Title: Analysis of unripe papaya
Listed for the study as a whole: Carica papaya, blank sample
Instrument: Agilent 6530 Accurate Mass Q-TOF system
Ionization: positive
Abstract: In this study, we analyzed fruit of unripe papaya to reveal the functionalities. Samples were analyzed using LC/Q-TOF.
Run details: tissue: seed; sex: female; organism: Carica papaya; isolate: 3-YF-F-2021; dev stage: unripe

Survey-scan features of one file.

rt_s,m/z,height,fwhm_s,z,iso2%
2119,443.285,2.1e3,6,-,-
2120,150.025,2.0e3,6,-,-
2120,233.115,1.3e3,7,-,-
2120,172.099,1.3e3,1,-,-
2120,366.405,1.4e3,11,-,-
2121,458.289,1.7e3,3,1,-
2121,427.368,1.5e3,5,-,-
2122,405.284,1.2e3,2,-,-
2122,427.350,1.3e3,2,-,-
2122,115.083,1.3e3,15,-,-
2123,394.349,1.3e3,18,-,-
2123,422.295,1.2e3,2,-,-
2123,419.476,1.5e3,2,-,-
2124,127.109,1.2e3,5,-,-
2124,205.084,1.5e3,9,-,-
2125,352.310,1.2e3,6,-,-
2125,452.320,1.8e3,4,-,-
2126,441.303,1.9e3,8,-,-
2126,427.307,1.2e3,11,-,-
2127,629.375,1.6e3,24,-,-
2128,230.246,1.4e3,16,-,-
2128,155.149,1.3e3,3,-,-
2128,122.095,1.3e3,15,-,-
2128,130.050,1.5e3,18,-,-
2129,403.231,1.6e3,45,-,-
2129,350.322,1.3e3,10,-,-
2129,419.475,1.7e3,5,-,-
2130,261.108,2.0e3,7,-,-
2130,405.293,1.2e3,3,-,-
2131,261.110,1.6e3,4,-,-
2131,629.382,1.5e3,5,-,-
2131,244.189,1.2e3,14,-,-
2131,207.160,1.2e3,6,-,-
2131,226.178,1.2e3,18,-,-
2132,427.371,1.8e3,11,1,-
2132,158.081,1.3e3,7,-,-
2133,321.204,3.3e3,6,-,-
2133,312.165,1.1e3,5,-,-
2134,471.338,1.1e3,14,-,-
2134,405.297,1.4e3,6,-,-
